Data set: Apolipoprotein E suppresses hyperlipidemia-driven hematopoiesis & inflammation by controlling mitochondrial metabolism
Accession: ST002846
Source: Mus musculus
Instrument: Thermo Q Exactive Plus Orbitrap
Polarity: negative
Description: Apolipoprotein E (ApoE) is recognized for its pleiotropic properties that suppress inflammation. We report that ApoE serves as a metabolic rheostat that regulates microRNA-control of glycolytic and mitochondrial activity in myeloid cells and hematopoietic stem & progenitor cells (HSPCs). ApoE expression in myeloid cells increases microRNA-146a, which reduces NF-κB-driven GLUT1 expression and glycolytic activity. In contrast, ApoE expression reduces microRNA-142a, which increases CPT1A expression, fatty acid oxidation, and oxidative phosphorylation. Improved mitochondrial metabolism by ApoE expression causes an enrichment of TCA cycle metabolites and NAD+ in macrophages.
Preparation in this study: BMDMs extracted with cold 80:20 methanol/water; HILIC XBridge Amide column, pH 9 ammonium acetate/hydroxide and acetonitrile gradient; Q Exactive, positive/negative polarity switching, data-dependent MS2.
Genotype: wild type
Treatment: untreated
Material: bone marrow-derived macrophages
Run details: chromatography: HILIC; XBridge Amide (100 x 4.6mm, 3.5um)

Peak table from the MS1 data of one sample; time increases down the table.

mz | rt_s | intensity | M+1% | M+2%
341.1099 | 621 | 2.4e5 | - | -
119.9731 | 621 | 1.6e5 | - | -
306.1260 | 621 | 1.2e5 | - | -
141.1937 | 622 | 8.6e5 | - | -
167.0330 | 622 | 4.2e5 | - | -
223.0054 | 622 | 3.8e5 | - | -
305.1703 | 622 | 3.3e5 | - | -
141.0497 | 622 | 1.9e5 | - | -
145.0511 | 624 | 6.3e5 | - | -
883.0973 | 624 | 3.8e5 | 64 | -
267.0908 | 624 | 2.8e5 | - | -
449.0307 | 626 | 1.7e5 | - | -
157.1235 | 626 | 1.6e5 | - | -
801.0929 | 627 | 1.1e6 | 36 | -
313.1134 | 627 | 9.4e5 | - | -
146.0590 | 627 | 3.7e5 | - | -
758.0685 | 627 | 3.5e5 | - | -
395.1167 | 627 | 3.4e5 | - | -
228.0627 | 627 | 3.2e5 | - | -
413.0542 | 627 | 2.7e5 | - | -
140.9809 | 627 | 2.5e5 | - | -
559.1242 | 627 | 2.4e5 | - | -
881.0731 | 627 | 2.4e5 | - | -
367.0274 | 627 | 1.8e5 | - | -
90.0281 | 627 | 1.3e5 | - | -
242.0803 | 629 | 8.8e5 | - | -
726.1363 | 629 | 6.8e5 | 27 | -
280.1040 | 629 | 6.3e5 | - | -
203.0208 | 629 | 5.8e5 | - | -
109.0408 | 629 | 4.4e5 | - | -
477.1195 | 629 | 3.9e5 | - | -
840.0754 | 629 | 3.0e5 | - | -
91.0304 | 629 | 2.7e5 | - | -
362.1075 | 629 | 2.6e5 | - | -
331.0504 | 629 | 2.5e5 | - | -
205.0179 | 629 | 2.2e5 | - | -
125.0358 | 629 | 2.1e5 | - | -
302.0552 | 629 | 1.6e5 | - | -
92.0256 | 630 | 1.7e5 | - | -
221.0671 | 630 | 1.5e5 | - | -
140.9702 | 632 | 1.2e6 | - | -
644.1324 | 632 | 1.0e6 | 27 | -
141.0310 | 632 | 6.6e5 | - | -
808.1407 | 632 | 4.1e5 | - | -
103.0038 | 634 | 2.7e5 | - | -
288.9920 | 634 | 2.7e5 | - | -
786.0259 | 634 | 1.4e5 | - | -
317.0240 | 635 | 3.0e5 | - | -
213.0496 | 635 | 1.5e5 | - | -
131.0352 | 637 | 1.2e6 | - | -
467.0147 | 637 | 1.1e6 | - | -
549.0168 | 637 | 7.6e5 | - | -
73.0297 | 637 | 7.3e5 | - | -
631.0237 | 637 | 6.1e5 | - | -
236.0655 | 637 | 5.8e5 | - | -
713.0278 | 637 | 5.7e5 | 66 | -
82.0035 | 637 | 5.3e5 | - | -
235.0204 | 637 | 4.3e5 | - | -
596.0555 | 637 | 3.8e5 | - | -
795.0326 | 637 | 3.2e5 | - | -
213.0386 | 637 | 3.2e5 | - | -
241.0308 | 637 | 3.0e5 | - | -
153.0173 | 637 | 2.7e5 | - | -
673.0325 | 637 | 2.6e5 | - | -
318.0690 | 637 | 1.7e5 | - | -
350.0453 | 639 | 9.0e5 | - | -
141.0001 | 639 | 8.8e5 | - | -
268.0419 | 639 | 8.2e5 | - | -
432.0488 | 639 | 7.9e5 | - | -
755.0396 | 639 | 3.7e5 | - | -
139.0016 | 639 | 3.0e5 | - | -
467.9683 | 639 | 2.4e5 | - | -
131.0465 | 639 | 2.2e5 | - | -
140.9865 | 639 | 1.8e5 | - | -
813.0212 | 639 | 1.7e5 | - | -
120.0167 | 639 | 1.7e5 | - | -
223.0089 | 640 | 1.2e6 | - | -
70.3402 | 640 | 8.7e5 | - | -
514.0516 | 640 | 6.3e5 | - | -
305.2217 | 640 | 3.4e5 | - | -
135.0454 | 640 | 3.0e5 | - | -
304.8763 | 640 | 3.0e5 | - | -
678.0626 | 640 | 2.8e5 | - | -
223.0567 | 640 | 2.3e5 | - | -
760.0671 | 640 | 2.0e5 | - | -
305.0842 | 640 | 1.9e5 | - | -
141.0451 | 640 | 1.9e5 | - | -
140.2404 | 642 | 5.3e5 | - | -
141.8006 | 642 | 5.3e5 | - | -
222.9296 | 642 | 3.9e5 | - | -
127.9966 | 644 | 6.7e5 | - | -
82.0034 | 644 | 4.8e5 | - | -
897.5050 | 644 | 2.8e5 | - | -
386.8206 | 644 | 2.4e5 | - | -
198.0754 | 644 | 2.4e5 | - | -
785.5237 | 644 | 2.3e5 | - | -
386.9390 | 644 | 1.7e5 | - | -
223.0056 | 645 | 5.1e5 | - | -
222.9822 | 645 | 2.8e5 | - | -
305.0522 | 645 | 2.6e5 | - | -
387.1120 | 645 | 1.8e5 | - | -
222.3328 | 645 | 1.7e5 | - | -
417.0377 | 645 | 1.6e5 | - | -
222.6718 | 647 | 6.4e5 | - | -
304.4658 | 647 | 5.4e5 | - | -
386.2304 | 647 | 3.6e5 | - | -
223.3671 | 648 | 1.0e6 | - | -
305.5784 | 648 | 9.0e5 | - | -
387.8202 | 648 | 6.9e5 | - | -
70.3391 | 648 | 6.2e5 | - | -
79.4523 | 648 | 5.5e5 | - | -
144.0247 | 648 | 3.9e5 | - | -
304.4741 | 648 | 3.5e5 | - | -
788.0764 | 648 | 3.2e5 | - | -
304.9632 | 648 | 2.6e5 | - | -
552.3803 | 648 | 2.3e5 | - | -
386.2425 | 648 | 2.1e5 | - | -
809.5298 | 648 | 2.1e5 | - | -
88.5630 | 648 | 1.6e5 | - | -
469.3045 | 648 | 1.5e5 | - | -
70.3402 | 650 | 1.1e6 | - | -
460.0584 | 650 | 1.1e6 | 14 | -
756.5489 | 650 | 1.0e6 | - | -
542.0614 | 650 | 7.3e5 | - | -
82.0035 | 650 | 5.3e5 | - | -
469.0028 | 650 | 4.5e5 | - | -
706.0724 | 650 | 3.8e5 | - | -
727.0237 | 650 | 3.7e5 | - | -
656.9998 | 650 | 3.3e5 | - | -
445.9891 | 650 | 2.7e5 | - | -
619.0237 | 650 | 2.6e5 | - | -
609.9983 | 650 | 2.4e5 | - | -
691.1917 | 650 | 1.9e5 | - | -
768.5293 | 650 | 1.8e5 | - | -
121.0141 | 650 | 1.5e5 | - | -
624.0677 | 652 | 7.5e5 | - | -
305.0002 | 652 | 4.6e5 | - | -
304.8833 | 652 | 3.3e5 | - | -
744.5202 | 652 | 3.2e5 | - | -
468.9854 | 652 | 2.8e5 | - | -
116.0354 | 652 | 2.5e5 | - | -
222.9323 | 653 | 3.8e5 | - | -
174.0411 | 653 | 3.8e5 | - | -
304.8303 | 653 | 3.3e5 | - | -
786.0213 | 653 | 2.2e5 | - | -
91.0304 | 653 | 2.0e5 | - | -
141.3627 | 655 | 8.2e5 | - | -
715.5450 | 655 | 7.3e5 | - | -
826.0231 | 655 | 4.8e5 | - | -
469.0580 | 655 | 4.2e5 | - | -
222.8996 | 655 | 3.4e5 | - | -
61.3398 | 655 | 2.2e5 | - | -
70.4517 | 655 | 1.8e5 | - | -
223.7087 | 655 | 1.7e5 | - | -
141.0378 | 657 | 8.6e5 | - | -
140.6717 | 657 | 7.7e5 | - | -
472.0381 | 657 | 4.9e5 | - | -
304.8775 | 657 | 3.7e5 | - | -
768.0277 | 657 | 3.5e5 | - | -
141.0416 | 657 | 3.5e5 | - | -
181.0096 | 657 | 2.5e5 | - | -
492.9914 | 657 | 2.3e5 | - | -
745.0214 | 657 | 1.9e5 | - | -
867.0273 | 658 | 4.3e5 | 59 | -
143.0235 | 658 | 3.5e5 | - | -
305.2176 | 658 | 3.1e5 | - | -
82.0035 | 660 | 5.2e5 | - | -
686.0232 | 660 | 4.3e5 | - | -
305.2224 | 660 | 3.2e5 | - | -
223.0580 | 660 | 2.6e5 | - | -
252.0468 | 660 | 2.5e5 | - | -
509.0223 | 660 | 2.4e5 | - | -
226.0281 | 660 | 2.3e5 | - | -
79.5637 | 660 | 9.1e4 | - | -
76.2577 | 661 | 5.1e5 | - | -
636.0473 | 661 | 3.5e5 | - | -
307.1152 | 661 | 3.0e5 | - | -
386.8250 | 661 | 2.3e5 | - | -
511.0181 | 661 | 2.2e5 | - | -
386.7437 | 661 | 2.0e5 | - | -
633.5421 | 661 | 1.9e5 | - | -
645.5206 | 661 | 1.5e5 | - | -
468.9953 | 663 | 7.4e5 | - | -
140.6733 | 663 | 6.2e5 | - | -
879.5541 | 663 | 5.3e5 | - | -
851.5580 | 663 | 4.8e5 | 78 | -
222.8961 | 663 | 3.4e5 | - | -
892.5584 | 663 | 2.8e5 | - | -
593.0227 | 663 | 2.8e5 | - | -
410.9881 | 663 | 1.7e5 | - | -
141.0277 | 665 | 1.2e6 | - | -
824.0574 | 665 | 8.1e5 | 23 | -
769.5518 | 665 | 7.6e5 | 61 | -
728.5487 | 665 | 6.8e5 | - | -
687.5476 | 665 | 6.2e5 | - | -
345.0164 | 665 | 5.8e5 | - | -
335.0344 | 665 | 2.9e5 | - | -
809.0286 | 665 | 2.9e5 | - | -
386.7500 | 665 | 2.5e5 | - | -
88.5640 | 665 | 1.9e5 | - | -
469.3028 | 665 | 1.8e5 | - | -
468.6585 | 665 | 1.6e5 | - | -
305.0090 | 666 | 1.1e6 | - | -
387.0062 | 666 | 6.7e5 | - | -
810.5535 | 666 | 4.6e5 | 60 | -
223.1098 | 666 | 4.2e5 | - | -
305.1668 | 666 | 3.8e5 | - | -
646.5449 | 666 | 3.3e5 | - | -
739.0040 | 666 | 3.0e5 | - | -
102.0561 | 666 | 1.6e5 | - | -
141.0310 | 668 | 5.9e5 | - | -
140.9813 | 668 | 3.5e5 | - | -
645.0196 | 668 | 3.3e5 | - | -
387.2313 | 668 | 2.8e5 | - | -
140.9875 | 668 | 2.7e5 | - | -
305.0849 | 668 | 2.0e5 | - | -
70.3403 | 670 | 1.1e6 | - | -
718.0511 | 670 | 1.9e5 | - | -
140.9778 | 670 | 1.8e5 | - | -
850.0322 | 671 | 2.5e5 | - | -
267.0908 | 671 | 2.1e5 | - | -
97.0265 | 671 | 2.0e5 | - | -
99.0064 | 673 | 4.7e5 | - | -
306.1245 | 673 | 1.2e5 | - | -
838.5535 | 675 | 9.9e5 | - | -
427.0197 | 675 | 5.2e5 | - | -
82.0035 | 675 | 4.7e5 | - | -
308.0313 | 675 | 3.5e5 | - | -
304.8249 | 675 | 3.1e5 | - | -
744.5208 | 675 | 2.3e5 | - | -
263.0130 | 676 | 4.4e5 | - | -
141.7998 | 676 | 3.7e5 | - | -
140.2405 | 676 | 3.3e5 | - | -
141.0422 | 676 | 2.7e5 | - | -
212.0906 | 676 | 2.7e5 | - | -
604.0162 | 676 | 2.0e5 | - | -
744.0189 | 678 | 6.6e5 | - | -
305.0470 | 678 | 5.4e5 | - | -
222.6767 | 678 | 4.7e5 | - | -
304.4741 | 678 | 4.4e5 | - | -
785.5254 | 678 | 3.5e5 | - | -
574.9958 | 678 | 3.4e5 | - | -
445.1876 | 678 | 2.9e5 | - | -
386.2411 | 678 | 2.9e5 | - | -
662.0135 | 678 | 2.8e5 | - | -
404.0048 | 678 | 2.0e5 | - | -
486.0076 | 678 | 1.9e5 | - | -
141.0478 | 678 | 1.8e5 | - | -
417.0373 | 678 | 1.3e5 | - | -
62.1870 | 678 | 1.2e5 | - | -
223.0350 | 679 | 5.7e5 | - | -
223.1440 | 679 | 3.3e5 | - | -
135.0202 | 679 | 2.4e5 | - | -
140.6111 | 679 | 1.6e5 | - | -
322.0009 | 679 | 1.3e5 | - | -
646.0343 | 681 | 8.9e5 | 21 | -
728.0383 | 681 | 8.1e5 | - | -
321.0810 | 681 | 6.5e5 | - | -
319.0029 | 681 | 2.9e5 | - | -
810.0423 | 681 | 2.6e5 | - | -
157.1235 | 681 | 2.1e5 | - | -
238.9943 | 683 | 7.6e5 | - | -
236.9995 | 683 | 5.5e5 | - | -
125.0435 | 683 | 2.8e5 | - | -
236.0655 | 683 | 2.4e5 | - | -
141.0533 | 683 | 2.3e5 | - | -
401.0061 | 683 | 2.0e5 | - | -
154.0122 | 684 | 6.2e5 | - | -
309.0322 | 684 | 2.2e5 | - | -
217.0302 | 684 | 1.7e5 | - | -
177.0408 | 684 | 1.6e5 | - | -
115.0038 | 686 | 2.9e5 | - | -
287.0501 | 686 | 2.3e5 | - | -
251.9895 | 686 | 2.0e5 | - | -
331.0142 | 686 | 1.9e5 | - | -
197.0934 | 686 | 1.8e5 | - | -
333.9927 | 686 | 1.5e5 | - | -
189.9891 | 686 | 1.5e5 | - | -
413.0178 | 686 | 1.4e5 | - | -
137.0280 | 686 | 1.3e5 | - | -
337.0966 | 686 | 1.3e5 | - | -
437.0856 | 686 | 1.2e5 | - | -
114.0199 | 686 | 1.1e5 | - | -
519.0888 | 686 | 8.8e4 | - | -
241.0308 | 688 | 9.1e5 | - | -
267.0907 | 688 | 6.9e5 | - | -
415.1038 | 688 | 3.4e5 | - | -
243.0278 | 688 | 3.1e5 | - | -
121.0141 | 688 | 2.6e5 | - | -
158.9103 | 688 | 1.9e5 | - | -
211.9711 | 688 | 1.7e5 | - | -
412.0847 | 688 | 1.7e5 | - | -
201.0204 | 688 | 1.5e5 | - | -
421.0768 | 688 | 1.1e5 | - | -
458.1056 | 688 | 1.1e5 | - | -
308.0992 | 689 | 8.1e5 | 18 | -
376.1024 | 689 | 7.0e5 | - | -
85.0299 | 689 | 4.9e5 | - | -
120.0385 | 689 | 4.7e5 | - | -
217.0121 | 689 | 3.8e5 | - | -
295.0859 | 689 | 3.0e5 | - | -
222.0301 | 689 | 2.6e5 | - | -
120.0168 | 689 | 2.6e5 | - | -
200.0544 | 689 | 2.5e5 | - | -
351.1125 | 689 | 2.4e5 | - | -
307.0680 | 689 | 2.3e5 | - | -
297.1016 | 689 | 2.3e5 | - | -
367.0897 | 689 | 1.8e5 | - | -
227.0654 | 689 | 1.4e5 | - | -
250.0935 | 689 | 1.2e5 | - | -
257.0080 | 689 | 1.1e5 | - | -
272.0543 | 689 | 1.1e5 | - | -
366.1237 | 689 | 9.4e4 | - | -
381.0102 | 689 | 9.1e4 | - | -
339.1126 | 689 | 8.0e4 | - | -
325.0968 | 689 | 7.9e4 | - | -
122.0250 | 689 | 7.9e4 | - | -
332.0968 | 689 | 7.3e4 | - | -
299.0629 | 689 | 6.5e4 | - | -
215.1040 | 689 | 5.6e4 | - | -
87.0455 | 689 | 5.3e4 | - | -
327.1130 | 689 | 5.2e4 | - | -
473.3113 | 689 | 4.0e4 | - | -
65.0145 | 691 | 1.1e6 | - | -
215.0151 | 691 | 8.8e5 | - | -
180.0380 | 691 | 3.3e5 | 21 | -
323.0451 | 691 | 2.7e5 | - | -
160.0615 | 691 | 2.4e5 | - | -
343.0448 | 691 | 2.2e5 | - | -
303.0349 | 691 | 2.0e5 | - | -
163.0250 | 691 | 2.0e5 | - | -
390.1031 | 691 | 2.0e5 | - | -
281.0521 | 691 | 2.0e5 | - | -
385.0999 | 691 | 1.8e5 | - | -
254.9615 | 691 | 1.6e5 | - | -
283.0861 | 691 | 1.6e5 | - | -
180.0882 | 691 | 1.4e5 | - | -
403.0665 | 691 | 1.2e5 | - | -
126.0563 | 691 | 1.1e5 | - | -
330.0811 | 691 | 9.7e4 | - | -
345.0424 | 691 | 9.0e4 | - | -
222.9294 | 691 | 6.9e4 | - | -
235.0465 | 691 | 5.9e4 | - | -
405.0638 | 691 | 5.7e4 | - | -
244.0651 | 691 | 4.7e4 | - | -
395.1503 | 693 | 1.3e5 | - | -
239.1039 | 693 | 9.9e4 | - | -
172.0619 | 693 | 9.3e4 | - | -
264.1091 | 693 | 8.0e4 | - | -
282.0571 | 693 | 6.6e4 | - | -
141.0637 | 694 | 6.1e5 | - | -
422.1497 | 694 | 1.5e5 | - | -
241.1198 | 694 | 9.5e4 | - | -
183.0332 | 694 | 5.2e4 | - | -
233.9790 | 694 | 4.8e4 | - | -
323.0810 | 694 | 4.8e4 | - | -
99.0087 | 694 | 4.6e4 | - | -
115.0596 | 694 | 4.3e4 | - | -
378.9568 | 694 | 4.2e4 | - | -
197.0490 | 696 | 3.9e5 | - | -
120.0205 | 696 | 1.9e5 | - | -
222.0348 | 696 | 1.1e5 | - | -
446.1913 | 696 | 7.0e4 | - | -
317.0738 | 696 | 5.7e4 | - | -
145.0874 | 696 | 5.3e4 | - | -
121.0217 | 696 | 5.1e4 | - | -
303.0582 | 696 | 4.7e4 | - | -
168.0669 | 698 | 3.5e5 | - | -
143.9918 | 698 | 2.7e5 | - | -
141.8009 | 698 | 9.9e4 | - | -
140.9821 | 698 | 9.2e4 | - | -
117.0014 | 698 | 7.6e4 | - | -
76.9703 | 698 | 7.0e4 | - | -
200.0930 | 698 | 6.1e4 | - | -
220.0831 | 698 | 5.1e4 | - | -
269.0758 | 699 | 2.5e5 | - | -
301.1410 | 699 | 2.0e5 | - | -
254.9915 | 699 | 1.4e5 | - | -
104.0354 | 699 | 1.3e5 | - | -
137.0280 | 699 | 1.3e5 | - | -
351.0792 | 699 | 9.7e4 | - | -
140.8941 | 699 | 7.8e4 | - | -
141.1412 | 699 | 6.8e4 | - | -
191.1082 | 699 | 5.9e4 | - | -
256.0597 | 699 | 5.5e4 | - | -
171.1393 | 699 | 4.3e4 | - | -
241.2176 | 699 | 4.3e4 | - | -
154.0625 | 701 | 8.3e5 | - | -
247.0939 | 701 | 5.4e5 | 10 | -
124.0076 | 701 | 3.7e5 | - | -
127.0514 | 701 | 1.1e5 | - | -
428.0597 | 701 | 8.7e4 | - | -
310.1413 | 701 | 7.8e4 | - | -
118.9990 | 701 | 7.7e4 | - | -
141.0537 | 701 | 6.2e4 | - | -
336.9645 | 701 | 6.1e4 | - | -
403.1346 | 701 | 5.8e4 | - | -
195.0335 | 701 | 5.4e4 | - | -
321.1310 | 703 | 6.7e5 | 15 | -
346.0567 | 703 | 3.2e5 | - | -
